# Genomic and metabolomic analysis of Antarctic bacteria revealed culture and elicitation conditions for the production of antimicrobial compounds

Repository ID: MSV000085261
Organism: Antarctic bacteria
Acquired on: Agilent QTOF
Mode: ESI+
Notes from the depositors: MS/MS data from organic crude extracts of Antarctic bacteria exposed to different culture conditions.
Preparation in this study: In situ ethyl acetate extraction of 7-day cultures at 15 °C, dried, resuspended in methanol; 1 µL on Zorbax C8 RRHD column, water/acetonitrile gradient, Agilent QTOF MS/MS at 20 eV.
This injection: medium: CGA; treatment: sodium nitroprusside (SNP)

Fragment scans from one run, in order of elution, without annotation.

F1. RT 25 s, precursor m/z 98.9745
[53.937:13 55.934:100 56.943:5 56.964:30 57.003:9 72.936:12]

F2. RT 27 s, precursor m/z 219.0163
[54.986:100 55.933:30 55.986:9 56.942:15 56.963:55 57.029:6 59.033:14 59.044:4 60.959:8 60.984:52 69.971:17 72.939:33 77.041:7 78.996:11 84.959:21 86.950:7 89.038:11 96.935:5 98.978:8]

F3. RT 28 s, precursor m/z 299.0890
[51.937:10 54.985:100 55.932:7 55.980:12 56.048:12 56.940:29 56.964:29 64.016:16 68.959:5 70.956:11 82.052:2 82.947:5 82.983:18 94.061:7 96.969:3 97.075:5 97.928:13 98.907:3 98.974:61 100.951:18 114.964:26 118.995:4 127.866:2 156.965:8 190.874:4]

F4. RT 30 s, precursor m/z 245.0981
[51.939:29 55.937:11 60.985:29 68.964:20 69.947:15 70.065:37 72.937:100 80.047:27 87.001:12 90.903:41 90.946:34 103.028:17 168.070:5]

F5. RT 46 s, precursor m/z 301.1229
[54.987:51 67.055:28 77.036:100 79.051:46 79.078:2 127.865:49 140.042:12 141.058:57 166.051:30 252.114:15]

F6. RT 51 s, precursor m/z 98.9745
[55.934:100 56.937:16 56.961:4 69.934:26]

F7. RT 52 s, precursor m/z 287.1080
[55.932:3 65.039:2 66.031:2 66.044:3 70.065:5 70.942:3 70.956:19 71.931:4 72.066:3 72.937:100 79.955:5 86.956:3 87.945:7 114.942:7 115.056:6 121.077:3 130.058:2 142.950:2 144.056:2 151.053:3]

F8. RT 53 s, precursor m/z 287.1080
[55.934:15 70.941:15 70.956:34 72.936:100 78.046:13 86.952:17 88.027:18 91.049:8 104.051:6 114.948:34 115.056:11 118.068:10 140.043:11 141.057:8 154.070:5]

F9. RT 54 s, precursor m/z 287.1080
[52.021:5 54.948:11 55.936:8 56.940:7 57.934:7 60.988:11 70.940:9 70.959:15 72.936:100 84.954:16 86.951:4 90.043:5 105.069:12 112.948:7 130.066:3 143.066:3 152.061:3 154.070:14 167.071:7 196.116:3 198.063:2]

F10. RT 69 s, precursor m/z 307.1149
[55.928:37 58.059:23 65.032:45 68.042:14 81.063:60 82.933:49 91.044:100 116.036:31 121.026:45 130.048:54 139.047:12 140.130:29 152.052:17 160.049:6 251.067:29]

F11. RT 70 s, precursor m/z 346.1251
[51.935:37 55.012:62 55.047:100 57.028:29 70.058:14 81.063:10 84.951:53 92.888:29 93.045:34 103.041:17 105.058:18 106.060:9 117.045:31 129.041:44 130.050:59 157.995:2 184.043:21 185.053:37 209.082:16 245.082:23]

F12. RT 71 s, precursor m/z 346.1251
[65.032:100 65.059:5 82.054:49 100.062:34 103.040:74 103.060:3 105.053:25 114.906:31 115.037:36 117.040:30 127.036:22 130.046:55 141.038:34 148.971:9 152.051:22 161.058:18 186.020:42 199.019:24]

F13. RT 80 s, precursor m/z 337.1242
[55.927:13 77.030:100 95.072:9 98.898:5 115.040:11 118.049:18 128.037:18 165.043:12 189.999:13 193.056:35 205.055:8]

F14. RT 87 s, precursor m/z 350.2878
[54.979:13 55.036:13 55.046:35 57.063:100 58.061:9 59.069:10 65.029:20 67.047:19 68.043:22 70.056:64 71.041:10 72.072:8 77.027:10 82.040:7 85.070:21 88.064:26 91.044:52 109.055:27 117.057:37 131.032:11 150.088:12 158.999:9 172.031:12 205.068:17 221.079:14 259.073:12 275.090:15 295.111:8]

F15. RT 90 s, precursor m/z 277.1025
[53.038:25 63.022:100 63.052:4 66.033:52 77.036:93 79.057:72 91.053:50 92.045:25 93.070:39 104.047:18 120.078:74 125.049:22 132.075:49 142.060:61 151.014:12 164.044:68 190.117:34]

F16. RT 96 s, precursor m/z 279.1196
[52.942:5 53.036:5 66.044:19 68.055:13 77.038:100 79.051:22 84.051:20 90.039:8 91.053:38 93.067:21 102.043:19 103.052:39 105.066:13 106.064:12 108.067:10 115.050:6 128.044:10 130.062:19 131.085:9 140.046:18 144.078:16 150.047:5 152.058:18 154.062:26 168.080:22 194.107:9 231.051:9]

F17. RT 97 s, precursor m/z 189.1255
[51.003:29 52.005:20 53.017:8 62.996:51 65.011:70 67.027:6 74.991:8 77.007:79 78.014:38 79.006:9 79.025:3 89.003:16 90.004:17 91.016:73 93.016:16 102.004:8 103.013:9 104.016:19 115.007:100 116.012:31 117.013:9 127.000:5 128.007:6 141.009:4]

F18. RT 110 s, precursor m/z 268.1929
[51.002:9 65.010:21 66.017:46 77.006:47 80.016:49 91.002:13 91.016:34 92.006:9 93.020:16 104.003:9 106.021:22 107.015:11 108.021:14 115.003:7 117.007:19 118.017:46 126.997:10 128.005:22 129.014:16 141.006:14 143.010:9 165.994:47 167.002:100 168.008:63 169.012:22 181.004:10 182.015:29 183.015:9]

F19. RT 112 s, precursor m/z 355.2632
[55.048:100 59.041:16 65.031:16 67.046:40 68.050:12 77.032:42 79.046:51 80.050:20 81.061:53 83.078:11 91.044:98 93.059:35 95.075:23 103.041:12 105.059:54 115.039:15 117.057:27 119.072:28 129.054:28 130.062:11 131.071:31 141.055:14 142.062:39 143.070:24 145.084:27 155.067:17 169.082:18 183.102:14]

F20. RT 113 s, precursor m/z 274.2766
[55.037:28 55.048:15 57.063:19 58.061:18 68.038:22 69.062:23 70.059:100 70.085:3 71.086:24 91.044:8]

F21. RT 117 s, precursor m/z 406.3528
[56.042:21 57.063:89 58.059:22 68.042:6 70.058:100 71.057:6 71.073:16 72.073:10 84.069:6 86.085:8 87.030:2 88.066:11 89.049:3 89.068:7 103.045:4 114.078:5 131.068:3 132.086:5 146.102:2 273.241:10 278.208:5 374.247:2]

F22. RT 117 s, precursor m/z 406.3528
[53.033:6 55.050:8 56.042:2 57.063:50 58.058:21 59.029:9 60.035:1 70.057:100 71.061:11 71.081:2 84.070:6 86.096:4 88.062:4 91.043:2 100.102:5 102.083:5 132.086:3 133.091:2 142.055:4 166.139:1 354.403:1 386.736:5]

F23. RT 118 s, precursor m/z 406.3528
[55.048:6 56.043:8 56.053:2 57.063:38 58.059:12 59.059:2 60.036:4 67.046:1 69.057:4 70.057:100 71.077:2 72.041:2 82.052:2 84.072:2 86.086:5 88.063:5 98.085:2 102.079:11 385.341:3]

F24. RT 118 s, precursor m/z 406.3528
[56.043:9 57.065:20 58.022:11 58.059:15 60.036:10 61.021:6 70.057:100 71.057:10 71.078:2 72.072:3 84.069:2 86.085:9 88.066:15 102.077:7 210.167:5 313.005:2 371.823:3]

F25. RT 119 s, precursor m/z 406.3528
[57.063:33 58.058:49 60.037:17 68.042:13 70.056:100 71.060:14 85.093:2 86.089:5 88.066:25 89.068:7 91.044:3 102.077:4 208.105:3 219.061:2 222.072:2]

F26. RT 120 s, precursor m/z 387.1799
[51.016:5 65.030:3 69.024:1 77.031:26 78.033:1 79.046:38 80.049:3 91.045:4 103.043:21 104.046:2 105.058:100 105.104:1 106.062:8 107.067:1]

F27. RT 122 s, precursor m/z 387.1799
[51.016:4 57.065:1 65.029:2 77.030:49 78.035:1 79.046:34 80.048:2 91.043:6 94.064:1 103.043:20 104.046:3 105.058:100 106.060:11 156.066:1 180.063:2 184.088:1 218.072:2]

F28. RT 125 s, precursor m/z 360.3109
[55.047:12 56.042:6 57.064:13 58.058:9 68.041:8 69.063:7 70.056:39 71.060:3 71.080:5 74.055:4 87.034:100 88.037:15 88.066:13 95.074:4 158.080:4 223.075:1 270.060:2 293.043:3]

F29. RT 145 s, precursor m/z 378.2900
[55.054:38 65.038:11 68.046:3 80.047:6 81.058:7 82.062:4 83.085:4 90.032:3 92.048:11 93.056:20 107.059:26 108.068:6 117.046:4 118.050:5 119.059:9 120.067:3 157.082:3 166.065:4 167.072:100 168.078:45 169.082:11 170.096:3 183.092:13 184.097:61 185.106:15 195.090:10 196.101:3 218.090:4]

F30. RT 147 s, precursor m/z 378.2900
[55.054:20 66.047:3 77.038:7 80.047:4 81.059:5 90.034:3 92.048:5 93.058:24 95.062:4 107.061:19 108.066:11 110.096:3 117.046:4 117.057:3 119.058:10 120.069:6 157.086:3 167.073:100 168.080:44 169.085:5 170.088:4 183.094:6 184.100:45 185.104:8 195.091:15 210.094:3 212.112:4 250.130:3]

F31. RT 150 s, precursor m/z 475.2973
[51.031:2 57.080:100 58.082:6 67.062:1 77.052:50 78.054:4 87.037:2 91.070:19 92.070:2 95.065:9 103.072:2 105.085:3 117.089:3 129.096:1 130.084:2 132.114:3 147.139:7 152.086:9 153.094:14 175.011:3 175.044:5 212.108:2 215.060:5 233.074:3 251.086:18 252.090:4 263.029:2 414.268:1]

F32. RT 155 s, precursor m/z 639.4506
[83.051:5 93.067:4 95.083:4 106.063:4 107.083:7 143.062:6 173.127:5 194.097:5 205.089:8 220.101:4 221.106:100 222.109:16 233.107:4 234.119:11 235.120:13 247.119:15 248.123:20 249.130:5 258.107:4 261.137:11 263.146:4 273.137:17 274.142:7 275.153:4 276.158:4 287.155:4 301.161:7 582.371:7]

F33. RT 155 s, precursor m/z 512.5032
[55.034:4 57.046:100 58.041:6 58.049:11 62.035:4 68.021:3 69.041:24 70.014:2 70.037:21 71.038:6 71.056:18 74.030:4 81.036:4 83.049:3 85.065:3 87.006:5 87.983:3 88.040:22 90.044:5 95.045:3 102.049:19 109.056:3 146.012:3 212.141:1 235.031:1 270.032:1 311.164:2 377.050:2]

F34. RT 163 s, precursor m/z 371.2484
[128.063:1 156.079:1 157.087:18 158.094:5 159.098:1 168.081:1 170.093:1 172.106:1 182.095:8 183.098:3 184.080:1 184.111:15 185.113:2 198.125:2 311.145:1 324.159:2 325.168:7 326.173:2 339.185:100 340.189:33 341.192:4]

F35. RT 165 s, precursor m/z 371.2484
[56.051:2 77.037:1 79.051:2 94.063:1 131.073:2 156.078:3 157.087:14 158.098:7 167.070:2 168.076:2 170.089:2 171.098:2 181.087:3 182.096:9 183.096:5 184.110:19 185.112:8 186.115:2 198.126:3 324.156:6 325.166:10 326.166:2 339.184:100 340.185:26 341.189:3 341.208:3 356.234:2 357.214:2]

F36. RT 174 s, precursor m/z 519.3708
[55.054:2 57.070:100 58.073:4 77.038:8 91.052:4 94.064:2 95.049:5 98.000:2 105.071:3 115.049:2 117.068:3 132.086:2 135.917:2 138.009:3 144.085:1 147.113:7 147.122:4 156.020:25 158.094:2 174.031:13 215.022:2 233.031:2 245.205:2 250.062:69 251.062:8 306.131:1 307.125:2 362.781:2]

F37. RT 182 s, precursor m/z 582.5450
[55.063:100 56.064:6 57.044:5 57.080:44 58.073:17 67.066:5 68.066:7 69.081:79 70.078:65 71.095:15 72.094:12 81.083:15 83.100:20 85.114:8 86.109:18 87.058:4 88.090:24 95.101:8 97.113:9 99.061:12 102.109:17 132.124:7 146.138:4 199.166:6 210.120:5 224.266:4 256.295:4 311.349:6]

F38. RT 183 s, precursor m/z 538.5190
[53.047:7 55.065:100 56.065:7 57.081:78 58.078:5 59.005:5 60.053:5 69.083:69 70.079:51 71.076:4 71.099:16 77.055:5 79.070:5 81.087:14 83.100:18 85.117:3 88.093:48 93.088:3 95.069:5 95.103:15 96.106:7 97.119:3 102.111:16 106.104:3 107.902:4 142.103:3 211.159:3 275.278:3]

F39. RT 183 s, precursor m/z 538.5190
[53.046:13 55.031:4 55.064:100 56.067:9 57.047:4 57.080:79 58.074:18 67.066:25 68.064:4 69.081:60 70.077:86 71.063:7 71.099:5 72.099:7 75.072:6 79.065:8 81.085:20 83.100:34 88.090:54 91.068:3 95.103:11 97.117:9 101.063:5 102.110:5 105.089:3 106.100:5 109.124:4 305.151:4]

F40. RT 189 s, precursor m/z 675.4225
[69.034:43 73.026:6 85.027:28 88.026:11 91.058:26 105.071:8 107.083:100 119.091:18 129.054:10 131.085:11 132.073:22 133.100:8 143.082:13 161.091:17 163.075:14 174.123:23 175.124:11 198.121:11 223.074:16 257.101:12 281.088:14 315.179:8 329.201:10 353.343:24 416.205:15 438.200:8 449.300:9 519.267:8]

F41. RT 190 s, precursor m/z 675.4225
[69.033:37 70.063:17 105.069:12 107.081:20 108.092:13 119.086:44 120.091:6 157.099:3 158.098:2 159.104:6 174.125:100 195.086:6 234.125:5 249.271:7 355.227:10 427.231:10 541.370:5]

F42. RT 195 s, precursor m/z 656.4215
[57.069:100 58.073:3 77.036:7 91.054:5 93.071:3 105.069:3 106.070:2 138.994:3 147.116:3 215.023:3 217.033:4 217.049:2 233.031:8 293.072:66 293.115:4 294.076:12 311.077:9 312.074:2 318.198:3 349.131:4 350.136:5 367.137:3 386.442:2 387.112:73 388.117:16 389.117:8 443.175:15 444.167:5]

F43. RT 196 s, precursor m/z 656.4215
[57.070:100 58.073:7 70.064:2 77.036:4 105.068:3 109.062:3 133.100:3 143.079:3 146.059:3 147.116:7 199.023:2 230.107:2 233.034:5 249.076:2 288.131:6 293.069:52 294.070:10 295.096:2 311.077:5 349.140:4 350.139:3 387.113:54 388.116:18 388.172:2 389.115:4 443.173:12 444.179:4 475.326:3]

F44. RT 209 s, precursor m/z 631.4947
[55.052:4 57.070:100 58.073:6 71.084:2 95.083:2 105.067:2 147.118:10 150.879:2 156.018:5 170.036:8 174.029:5 184.049:3 184.108:2 212.089:2 226.095:6 230.098:3 240.115:3 250.062:60 251.063:7 268.141:4 282.154:2 306.122:62 307.122:10 362.184:25 363.187:9 364.188:3 418.242:5 419.244:3]

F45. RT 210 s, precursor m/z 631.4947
[57.070:100 58.071:8 70.063:3 81.068:2 91.051:5 105.068:5 128.138:3 147.120:3 156.024:2 167.019:2 170.033:8 174.029:3 175.029:3 184.048:5 184.075:3 226.096:9 230.106:3 250.060:43 251.063:7 268.140:2 283.156:2 306.122:52 307.124:12 308.126:4 362.184:24 363.189:7 418.253:5 419.245:3]
